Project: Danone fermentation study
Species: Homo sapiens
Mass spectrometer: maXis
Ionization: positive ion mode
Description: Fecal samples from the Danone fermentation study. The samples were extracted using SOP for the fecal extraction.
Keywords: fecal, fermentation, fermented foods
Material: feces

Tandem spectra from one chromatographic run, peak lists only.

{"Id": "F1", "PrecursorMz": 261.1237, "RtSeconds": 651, "moz": [90.9792, 92.9761, 139.0699, 164.1044, 189.1025, 230.0669, 238.8715, 245.1612, 259.1171], "i": [100.0, 52.5, 82.5, 57.5, 75.0, 40.0, 57.5, 55.0, 62.5]}

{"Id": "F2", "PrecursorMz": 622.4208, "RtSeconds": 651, "moz": [216.9223, 226.9537, 311.2908, 389.2402, 420.8845, 612.2815, 619.3614, 619.4355, 620.3699, 622.4253], "i": [17.2, 18.1, 20.1, 17.2, 32.7, 17.5, 78.3, 31.7, 34.6, 100.0]}

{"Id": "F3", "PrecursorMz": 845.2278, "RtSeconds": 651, "moz": [226.9496, 821.5558, 822.2341, 822.5665, 822.9066, 823.2346, 823.5687, 841.5891, 841.9082, 843.5592], "i": [56.2, 28.8, 100.0, 97.9, 65.6, 39.4, 26.0, 20.0, 19.3, 88.0]}

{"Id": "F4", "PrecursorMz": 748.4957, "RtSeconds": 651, "moz": [226.9514, 725.4969, 725.8335, 726.1663, 726.5024, 726.8375, 744.4968, 744.8303, 745.1746, 745.5101], "i": [6.3, 85.8, 100.0, 68.7, 30.9, 14.3, 9.4, 6.0, 8.9, 5.4]}

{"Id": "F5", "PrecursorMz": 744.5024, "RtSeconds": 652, "moz": [150.1299, 226.9492, 724.8194, 725.1567, 725.4978, 725.8320, 726.1709, 726.5010, 726.8299, 744.4967], "i": [5.6, 7.9, 5.2, 4.9, 78.8, 100.0, 58.6, 18.0, 9.4, 23.7]}

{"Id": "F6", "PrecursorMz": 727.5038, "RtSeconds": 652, "moz": [725.4973, 725.8325], "i": [80.9, 100.0]}

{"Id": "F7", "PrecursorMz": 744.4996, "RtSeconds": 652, "moz": [150.1263, 725.5009, 725.8322, 726.1636, 726.4974, 726.8373, 742.8447, 744.5005], "i": [4.2, 84.3, 100.0, 58.1, 16.6, 9.9, 4.6, 31.6]}

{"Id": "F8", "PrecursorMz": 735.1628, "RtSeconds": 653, "moz": [158.9626, 226.9162, 226.9520, 362.9287, 430.9143, 498.8966, 634.8773, 731.8421, 733.5135, 735.1613], "i": [20.4, 10.6, 100.0, 16.9, 34.9, 23.2, 10.2, 10.8, 10.4, 55.9]}

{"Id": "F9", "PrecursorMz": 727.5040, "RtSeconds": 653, "moz": [725.4984, 725.8329], "i": [79.1, 100.0]}

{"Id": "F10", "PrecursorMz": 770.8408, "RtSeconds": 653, "moz": [158.9633, 226.9511, 362.9241, 430.9148, 498.9003, 566.8838, 725.5029, 725.8322, 726.1738, 769.1865], "i": [22.8, 100.0, 17.2, 22.9, 26.2, 15.0, 29.1, 30.0, 17.9, 16.3]}

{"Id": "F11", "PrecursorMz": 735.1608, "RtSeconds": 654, "moz": [158.9632, 226.9504, 362.9245, 430.9156, 498.8964, 699.4601, 731.4865, 732.7073, 733.4997, 735.1625], "i": [38.4, 94.7, 36.4, 23.8, 16.8, 10.3, 17.4, 11.7, 29.3, 100.0]}

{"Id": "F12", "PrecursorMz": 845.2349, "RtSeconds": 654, "moz": [226.9503, 822.2330, 822.5752, 822.9011, 823.2357, 823.5643, 823.9048, 841.2282, 841.5736, 843.5619], "i": [53.9, 65.7, 100.0, 50.3, 37.4, 13.5, 15.8, 20.8, 23.9, 45.7]}

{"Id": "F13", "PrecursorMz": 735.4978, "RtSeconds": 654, "moz": [90.9775, 158.9644, 226.9520, 362.9198, 430.9140, 698.4534, 719.4953, 731.8342, 733.5034, 735.4951], "i": [12.8, 17.9, 100.0, 27.7, 27.3, 14.7, 10.9, 13.0, 20.0, 89.8]}

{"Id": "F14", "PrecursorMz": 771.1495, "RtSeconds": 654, "moz": [158.9651, 226.9504, 362.9222, 430.9141, 498.9051, 725.4968, 725.8222, 726.1769, 769.1843, 769.5143], "i": [32.0, 100.0, 29.5, 40.0, 33.6, 40.0, 43.8, 28.8, 19.5, 20.9]}

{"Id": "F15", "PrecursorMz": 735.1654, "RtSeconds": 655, "moz": [158.9645, 226.9499, 362.9268, 430.9166, 698.4604, 698.9473, 731.1544, 731.4953, 733.4847, 735.1628], "i": [20.0, 56.6, 23.8, 37.5, 8.3, 9.0, 7.7, 6.9, 17.8, 100.0]}

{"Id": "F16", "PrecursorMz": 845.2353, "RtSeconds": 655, "moz": [226.9523, 822.2317, 822.5712, 822.9042, 823.2493, 823.5806, 841.2331, 841.5698, 841.8896, 843.5568], "i": [13.6, 95.3, 81.3, 100.0, 55.7, 27.9, 38.6, 43.3, 13.4, 42.8]}

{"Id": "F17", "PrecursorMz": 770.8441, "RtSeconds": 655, "moz": [158.9640, 226.9517, 362.9253, 430.9117, 498.9010, 725.4952, 725.8352, 726.1631, 744.8412, 769.1844], "i": [32.5, 100.0, 31.7, 30.1, 25.8, 33.1, 40.3, 22.8, 24.0, 26.2]}

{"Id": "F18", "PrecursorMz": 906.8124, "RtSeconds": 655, "moz": [158.9654, 226.9518, 362.9210, 430.8815, 430.9152, 498.8971, 566.8900, 634.8789, 702.8555, 902.6124], "i": [21.4, 100.0, 29.9, 9.7, 14.5, 13.4, 12.0, 28.9, 9.9, 13.6]}

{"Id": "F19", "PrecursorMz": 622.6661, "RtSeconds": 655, "moz": [216.9194, 226.9495, 420.8810, 554.8798, 573.3472, 590.1564, 619.3707, 620.3690, 620.4531, 622.6714], "i": [10.2, 19.4, 7.7, 6.8, 6.3, 8.2, 60.8, 21.0, 9.7, 100.0]}

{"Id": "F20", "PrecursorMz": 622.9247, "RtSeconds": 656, "moz": [218.9212, 226.9487, 420.8784, 619.3691, 619.4427, 620.3730, 620.4225, 621.3575, 621.4102, 622.9265], "i": [12.0, 30.2, 13.1, 29.9, 13.4, 27.9, 18.6, 13.4, 26.5, 100.0]}

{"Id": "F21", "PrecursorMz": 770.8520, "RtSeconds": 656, "moz": [158.9631, 226.9513, 362.9255, 430.9166, 725.4961, 725.8372, 726.1671, 744.5015, 768.8519, 769.1860], "i": [28.8, 100.0, 30.2, 29.1, 28.6, 32.9, 18.4, 21.9, 16.7, 17.9]}

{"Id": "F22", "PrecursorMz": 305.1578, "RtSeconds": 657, "moz": [91.0550, 167.8237, 212.2168, 212.2384, 303.1149, 303.1473, 305.1556], "i": [2.3, 2.6, 2.0, 2.4, 1.9, 2.3, 100.0]}

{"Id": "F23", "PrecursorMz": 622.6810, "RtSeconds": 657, "moz": [216.9181, 226.9520, 279.1828, 420.8844, 619.3673, 619.3909, 619.4451, 620.3679, 620.4491, 622.6754], "i": [8.9, 35.6, 8.7, 15.1, 28.2, 28.8, 11.2, 17.2, 8.5, 100.0]}

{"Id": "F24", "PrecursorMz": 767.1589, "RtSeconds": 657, "moz": [101.0692, 158.9621, 226.9511, 362.9252, 725.5011, 725.8344, 744.1669, 744.4994, 744.8387, 745.1666], "i": [25.4, 32.4, 100.0, 31.8, 46.6, 32.8, 35.0, 33.2, 37.3, 26.3]}

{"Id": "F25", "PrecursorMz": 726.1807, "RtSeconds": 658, "moz": [273.1711, 447.2915, 621.4210, 680.4652, 685.4395, 686.4418, 723.8441, 724.1752, 724.5150], "i": [36.5, 46.4, 40.1, 37.0, 72.0, 36.5, 44.5, 100.0, 96.3]}

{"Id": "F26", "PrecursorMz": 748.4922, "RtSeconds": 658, "moz": [725.4988, 725.8332, 726.1669, 726.5003, 726.8355, 744.5016, 744.8392, 745.1763, 745.5134, 745.8550], "i": [85.7, 100.0, 67.5, 43.6, 15.5, 26.0, 38.4, 35.6, 17.5, 7.8]}

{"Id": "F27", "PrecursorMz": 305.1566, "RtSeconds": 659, "moz": [91.0530, 170.0354, 181.9522, 212.1282, 212.2363, 235.0914, 238.9668, 239.0893, 303.1526, 305.1563], "i": [6.5, 1.7, 1.6, 2.1, 3.8, 3.3, 2.2, 2.2, 4.0, 100.0]}

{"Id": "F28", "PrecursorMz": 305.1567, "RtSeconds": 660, "moz": [82.9475, 87.9707, 156.0918, 212.2350, 236.9931, 238.9500, 240.2629, 278.9920, 303.1436, 305.1573], "i": [2.0, 3.3, 2.8, 2.2, 3.4, 2.3, 1.9, 1.9, 4.0, 100.0]}

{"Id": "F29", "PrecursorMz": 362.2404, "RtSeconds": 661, "moz": [90.9762, 158.9636, 176.9739, 226.9517, 227.9531, 321.1296, 360.3536, 362.2404], "i": [35.7, 25.2, 1.4, 32.7, 1.7, 1.5, 2.9, 100.0]}

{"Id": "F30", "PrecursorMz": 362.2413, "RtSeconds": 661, "moz": [90.9760, 158.9415, 158.9634, 226.9511, 227.9524, 282.2034, 342.3280, 360.3714, 362.2405], "i": [11.1, 1.2, 11.0, 21.2, 1.1, 1.0, 1.1, 1.5, 100.0]}

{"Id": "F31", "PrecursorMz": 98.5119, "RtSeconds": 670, "moz": [86.0058, 87.0041, 89.0049, 90.9456, 95.0113, 96.0093, 97.0105], "i": [6.1, 100.0, 4.1, 5.4, 8.5, 87.8, 8.7]}

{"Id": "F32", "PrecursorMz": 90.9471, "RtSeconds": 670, "moz": [77.9986, 79.0181, 84.0014, 87.0045, 88.0055, 88.9524, 89.0019, 90.9473], "i": [8.6, 8.2, 7.6, 100.0, 53.1, 4.1, 6.7, 19.8]}

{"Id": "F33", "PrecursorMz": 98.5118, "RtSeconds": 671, "moz": [87.0047, 90.9489, 96.0093, 97.0103], "i": [100.0, 5.2, 73.9, 11.6]}

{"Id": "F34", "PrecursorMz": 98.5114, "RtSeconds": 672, "moz": [86.0075, 87.0041, 88.0076, 90.9486, 96.0099], "i": [10.0, 100.0, 5.3, 7.9, 46.1]}

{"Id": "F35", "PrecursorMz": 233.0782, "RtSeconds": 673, "moz": [170.9127, 180.9054, 188.9241, 193.9370, 197.0091, 209.0547, 211.9433, 220.9026, 228.9702, 233.0807], "i": [9.4, 13.6, 9.7, 16.3, 10.3, 9.7, 31.0, 9.0, 8.7, 100.0]}

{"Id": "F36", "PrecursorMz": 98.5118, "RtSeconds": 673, "moz": [77.9995, 82.9954, 87.0044, 88.9539, 90.9490, 95.9746, 96.0086, 97.0085], "i": [15.4, 6.1, 100.0, 7.7, 12.5, 4.8, 68.1, 24.9]}

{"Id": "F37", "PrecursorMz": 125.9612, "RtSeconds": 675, "moz": [83.9373, 84.9596, 85.9444, 90.9542, 102.9486, 114.9619, 115.9605, 116.9704, 119.9561, 125.9611], "i": [5.7, 100.0, 4.6, 6.4, 15.5, 6.4, 12.8, 25.6, 7.7, 10.6]}

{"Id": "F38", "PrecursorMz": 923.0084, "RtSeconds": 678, "moz": [229.9227, 247.9305, 321.9316, 545.9562, 565.9617, 657.9802, 677.9774, 789.9889, 790.9919, 923.0078], "i": [16.0, 48.0, 20.0, 21.2, 36.0, 16.5, 85.4, 47.0, 23.1, 100.0]}

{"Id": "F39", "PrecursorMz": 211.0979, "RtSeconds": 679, "moz": [105.0342, 113.9619, 130.0885, 136.9738, 149.0583, 150.0596, 155.9730, 168.9812, 176.9552, 200.0184], "i": [55.1, 9.7, 15.8, 10.0, 100.0, 20.5, 9.4, 8.9, 8.6, 12.2]}

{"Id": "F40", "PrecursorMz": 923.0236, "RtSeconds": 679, "moz": [247.9308, 341.9389, 453.9359, 454.9281, 545.9539, 565.9666, 677.9197, 677.9750, 789.9933, 923.0103], "i": [14.0, 9.6, 8.7, 15.3, 14.0, 9.6, 10.3, 35.4, 53.2, 100.0]}

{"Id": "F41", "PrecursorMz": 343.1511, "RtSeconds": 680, "moz": [105.0332, 163.0753, 164.0813, 235.9612, 238.0136, 256.8499, 295.8727, 298.9438, 313.1855, 332.7860], "i": [32.0, 100.0, 10.9, 4.8, 4.8, 6.3, 6.2, 5.3, 5.6, 5.5]}

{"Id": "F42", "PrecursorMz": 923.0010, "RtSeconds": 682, "moz": [229.9168, 245.9357, 247.9367, 250.9139, 321.9281, 433.9521, 545.9562, 677.9814, 789.9866, 923.0098], "i": [13.6, 10.4, 13.8, 13.2, 33.6, 15.8, 12.5, 34.1, 71.4, 100.0]}

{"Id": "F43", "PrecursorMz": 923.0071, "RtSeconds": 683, "moz": [247.9305, 319.9402, 321.9352, 545.9549, 565.9568, 657.9791, 677.9778, 789.9894, 790.9847, 923.0128], "i": [21.6, 10.3, 12.2, 10.0, 19.4, 10.6, 23.3, 67.0, 10.0, 100.0]}

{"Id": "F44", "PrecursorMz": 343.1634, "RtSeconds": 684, "moz": [105.0323, 110.9770, 133.0398, 163.0742, 164.0746, 301.9223, 307.9229, 309.3731, 309.8303, 339.8746], "i": [40.3, 5.4, 5.5, 100.0, 11.7, 6.6, 6.3, 4.9, 5.2, 6.0]}

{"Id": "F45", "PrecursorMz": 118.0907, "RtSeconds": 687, "moz": [97.9900, 100.9253, 101.9475, 104.9420], "i": [100.0, 79.3, 58.6, 62.1]}

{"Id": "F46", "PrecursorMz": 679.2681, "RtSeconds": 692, "moz": [337.1066, 338.1022, 365.0991, 365.1382, 365.7792, 366.1344, 451.7659, 520.7935, 524.6376, 560.9932], "i": [35.7, 9.6, 9.6, 100.0, 7.2, 16.1, 8.3, 11.0, 7.2, 8.9]}

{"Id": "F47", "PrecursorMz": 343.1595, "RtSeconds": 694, "moz": [76.9632, 105.0349, 163.0730, 164.0792, 231.0074, 283.0280, 286.8676, 294.8797, 300.9601, 304.8606], "i": [10.3, 33.3, 100.0, 22.8, 6.8, 8.2, 6.2, 5.3, 6.2, 5.8]}

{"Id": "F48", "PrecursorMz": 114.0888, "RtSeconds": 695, "moz": [79.0500, 89.9698, 90.9470, 100.9422, 108.9586, 114.0901], "i": [4.3, 4.6, 100.0, 13.7, 30.3, 21.9]}

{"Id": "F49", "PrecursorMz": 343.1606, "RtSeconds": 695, "moz": [105.0315, 163.0758, 164.0790, 202.9102, 258.8715, 270.8484, 280.9076, 281.0697, 293.8586, 315.3901], "i": [30.2, 100.0, 12.4, 6.4, 6.8, 6.2, 10.0, 6.4, 6.2, 6.0]}

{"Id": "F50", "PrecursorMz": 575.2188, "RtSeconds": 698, "moz": [233.0788, 239.1226, 261.0867, 261.1107, 337.1055, 338.1015, 339.1099, 365.1332, 500.8279, 511.1494], "i": [8.7, 8.4, 8.4, 37.6, 100.0, 19.2, 9.7, 52.1, 8.4, 7.9]}

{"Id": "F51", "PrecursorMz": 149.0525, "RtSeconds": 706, "moz": [105.0026, 105.0317, 114.9678, 129.9938, 135.1037], "i": [7.9, 100.0, 6.9, 8.9, 15.1]}

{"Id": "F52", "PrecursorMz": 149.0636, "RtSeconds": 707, "moz": [99.0015, 103.0372, 105.0347, 134.0949, 135.1040, 138.9826, 145.9863], "i": [7.0, 7.7, 100.0, 5.4, 28.1, 11.7, 10.7]}

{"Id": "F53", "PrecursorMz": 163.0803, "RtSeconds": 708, "moz": [95.0495, 101.9687, 105.0342, 106.0207, 117.0508, 117.9783, 125.9640, 134.9668, 139.9828, 145.0193], "i": [21.1, 10.3, 100.0, 10.3, 11.2, 31.4, 9.5, 18.6, 9.5, 8.7]}

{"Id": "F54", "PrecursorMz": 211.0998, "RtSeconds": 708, "moz": [105.0338, 149.0589, 150.0634, 170.9111], "i": [38.1, 100.0, 19.7, 5.3]}

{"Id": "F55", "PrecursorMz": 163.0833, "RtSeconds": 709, "moz": [91.0586, 105.0314, 117.0513, 117.9755, 118.9617, 139.9819, 149.9728, 153.0338], "i": [33.6, 100.0, 15.7, 15.7, 15.0, 14.3, 15.0, 24.3]}

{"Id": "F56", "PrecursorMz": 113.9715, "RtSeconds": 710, "moz": [83.0620, 90.9474, 100.9414, 108.0087, 108.9593], "i": [6.9, 100.0, 13.5, 4.3, 11.8]}

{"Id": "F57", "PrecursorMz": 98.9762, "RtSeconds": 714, "moz": [87.0017, 90.9495, 96.0077], "i": [68.2, 31.8, 100.0]}

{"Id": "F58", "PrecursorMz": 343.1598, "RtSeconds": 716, "moz": [98.9825, 105.0323, 123.0447, 162.9594, 163.0748, 164.0821, 190.9987, 224.9027, 265.0244, 310.8768], "i": [6.5, 30.8, 5.7, 6.7, 100.0, 19.8, 4.5, 4.5, 7.8, 5.5]}

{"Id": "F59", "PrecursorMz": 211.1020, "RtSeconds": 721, "moz": [77.0392, 105.0312, 149.0592, 150.0608, 175.1476], "i": [5.5, 42.1, 100.0, 10.6, 4.5]}

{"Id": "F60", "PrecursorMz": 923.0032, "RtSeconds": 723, "moz": [229.9198, 247.9317, 453.9447, 543.9622, 565.9661, 677.9775, 678.9772, 789.9902, 790.9998, 923.0135], "i": [12.0, 22.2, 16.4, 10.2, 18.0, 49.8, 9.8, 56.2, 15.8, 100.0]}

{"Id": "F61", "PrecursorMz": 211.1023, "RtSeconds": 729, "moz": [105.0335, 106.0343, 124.9919, 149.0597, 150.0640], "i": [42.2, 5.2, 4.4, 100.0, 14.2]}

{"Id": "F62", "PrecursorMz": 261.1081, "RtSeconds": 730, "moz": [105.0313, 126.9723, 139.0755, 178.9517, 188.9243, 194.9144, 204.0031, 209.1881, 234.0170, 261.1097], "i": [3.3, 5.5, 6.0, 5.3, 4.0, 3.8, 3.8, 3.6, 3.8, 100.0]}

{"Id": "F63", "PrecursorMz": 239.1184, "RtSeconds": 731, "moz": [89.0591, 105.0332, 149.0442, 163.0736, 174.8959, 181.0388, 211.9382, 215.9077], "i": [6.0, 18.2, 6.5, 100.0, 5.0, 5.7, 5.7, 8.5]}

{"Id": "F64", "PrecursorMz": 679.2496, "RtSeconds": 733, "moz": [243.1024, 337.1056, 338.1029, 365.1337, 366.1418, 395.1644, 454.2545, 539.0905, 541.2529, 575.7887], "i": [11.5, 36.1, 17.5, 100.0, 31.5, 7.1, 6.7, 7.8, 7.5, 8.0]}

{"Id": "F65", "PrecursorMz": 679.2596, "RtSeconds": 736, "moz": [163.0706, 251.0801, 318.7318, 337.1050, 338.1035, 365.1350, 366.1359, 448.8977, 465.3299, 580.9115], "i": [6.3, 5.8, 5.6, 62.5, 5.8, 100.0, 31.4, 5.6, 8.3, 13.2]}

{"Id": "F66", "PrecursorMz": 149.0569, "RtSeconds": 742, "moz": [105.0328, 113.9220, 144.9807, 149.0594], "i": [13.1, 1.3, 1.2, 100.0]}

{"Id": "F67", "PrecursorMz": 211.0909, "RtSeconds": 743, "moz": [105.0316, 125.0618, 149.0585, 150.0619, 195.1133], "i": [26.3, 4.4, 100.0, 15.3, 4.1]}

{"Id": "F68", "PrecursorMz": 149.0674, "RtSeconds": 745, "moz": [77.0346, 95.0480, 105.0147, 105.0349, 122.0993, 135.1027], "i": [8.1, 8.7, 6.6, 100.0, 6.9, 7.8]}

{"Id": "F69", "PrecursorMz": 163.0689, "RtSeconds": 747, "moz": [105.0320, 131.9624], "i": [100.0, 12.7]}

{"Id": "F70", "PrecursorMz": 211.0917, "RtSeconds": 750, "moz": [89.0613, 105.0329, 106.0331, 123.0450, 143.0605, 149.0597, 179.0070, 189.9924, 195.1207, 204.9758], "i": [10.0, 24.7, 7.4, 6.3, 4.7, 100.0, 6.4, 5.1, 4.8, 4.7]}

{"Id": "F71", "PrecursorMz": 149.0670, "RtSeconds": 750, "moz": [89.0582, 105.0327, 106.9640, 107.9719, 112.0061, 120.0285], "i": [5.3, 100.0, 5.5, 5.8, 7.9, 6.2]}

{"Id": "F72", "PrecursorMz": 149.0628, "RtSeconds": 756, "moz": [105.0331, 107.0940, 126.9983, 132.0032, 135.1037], "i": [100.0, 9.9, 11.7, 7.7, 7.7]}

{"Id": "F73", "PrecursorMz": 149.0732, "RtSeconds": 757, "moz": [79.0534, 88.0100, 105.0324, 105.9642, 131.0027, 135.1075], "i": [13.5, 7.7, 100.0, 11.1, 13.5, 26.5]}

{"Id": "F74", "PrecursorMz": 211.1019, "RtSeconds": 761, "moz": [77.0377, 105.0330, 128.9870, 149.0592, 150.0630, 182.9584], "i": [4.5, 57.6, 4.2, 100.0, 15.1, 4.5]}

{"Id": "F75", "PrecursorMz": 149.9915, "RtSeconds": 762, "moz": [105.0336, 106.0338, 122.0166, 135.1030, 144.9615, 145.0182], "i": [100.0, 5.4, 12.8, 23.7, 7.7, 6.0]}

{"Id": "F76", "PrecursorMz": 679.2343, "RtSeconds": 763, "moz": [222.9970, 337.0529, 337.1059, 338.1056, 365.1363, 366.1372, 485.8326, 566.2496, 586.9445, 616.7005], "i": [5.1, 4.9, 33.9, 12.3, 100.0, 23.7, 4.1, 4.3, 4.3, 4.8]}

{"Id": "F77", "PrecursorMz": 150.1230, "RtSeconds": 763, "moz": [98.9730, 105.0346, 106.0380, 126.9973, 128.0194, 132.0039, 134.0971, 135.0835, 135.1103, 146.0264], "i": [17.3, 100.0, 15.2, 12.6, 9.9, 17.8, 12.6, 10.5, 42.9, 15.2]}

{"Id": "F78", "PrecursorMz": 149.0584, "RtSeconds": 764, "moz": [87.0448, 95.0502, 105.0328, 127.9741, 130.0048, 131.9304, 132.0056, 138.0511, 139.0084, 149.0594], "i": [1.0, 0.9, 10.9, 0.8, 0.7, 1.0, 0.7, 0.7, 0.8, 100.0]}

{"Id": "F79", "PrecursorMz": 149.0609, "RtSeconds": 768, "moz": [105.0319, 135.0952, 144.9941, 147.0000, 149.0587], "i": [18.0, 2.0, 1.3, 1.0, 100.0]}

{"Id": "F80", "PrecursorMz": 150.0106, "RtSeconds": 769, "moz": [77.0407, 99.0009, 104.0116, 105.0340, 106.0355, 117.0128, 122.0183, 132.0036, 134.9949, 150.0130], "i": [15.4, 11.2, 9.3, 100.0, 8.4, 16.3, 10.3, 8.9, 11.2, 29.0]}

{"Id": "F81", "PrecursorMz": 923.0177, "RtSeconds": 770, "moz": [247.9328, 256.9678, 321.9270, 341.9297, 433.9424, 453.9496, 565.9636, 677.9694, 789.9901, 923.0147], "i": [17.8, 9.6, 18.0, 11.9, 10.8, 12.3, 15.0, 28.4, 61.1, 100.0]}

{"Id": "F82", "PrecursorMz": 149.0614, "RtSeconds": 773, "moz": [88.0137, 105.0335, 106.9617, 122.0107, 122.0969, 149.0596], "i": [1.2, 20.7, 1.3, 1.2, 1.4, 100.0]}

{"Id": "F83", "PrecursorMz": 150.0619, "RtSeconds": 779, "moz": [99.0027, 105.0332, 106.0330, 122.0141, 128.0180, 132.0017, 132.9980, 150.0614], "i": [9.7, 100.0, 8.9, 21.2, 9.3, 7.6, 8.0, 93.7]}

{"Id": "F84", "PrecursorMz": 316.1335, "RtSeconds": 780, "moz": [105.0325, 149.0592, 150.0629], "i": [10.8, 100.0, 11.6]}

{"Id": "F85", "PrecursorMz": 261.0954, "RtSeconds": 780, "moz": [101.0218, 101.0708, 123.0501, 149.0067, 179.0000, 200.9178, 243.7677, 250.7547], "i": [50.0, 63.1, 78.9, 52.6, 60.5, 47.4, 73.7, 100.0]}

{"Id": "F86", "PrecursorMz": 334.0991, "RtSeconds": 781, "moz": [105.0325, 149.0588, 150.0635], "i": [6.6, 100.0, 10.2]}
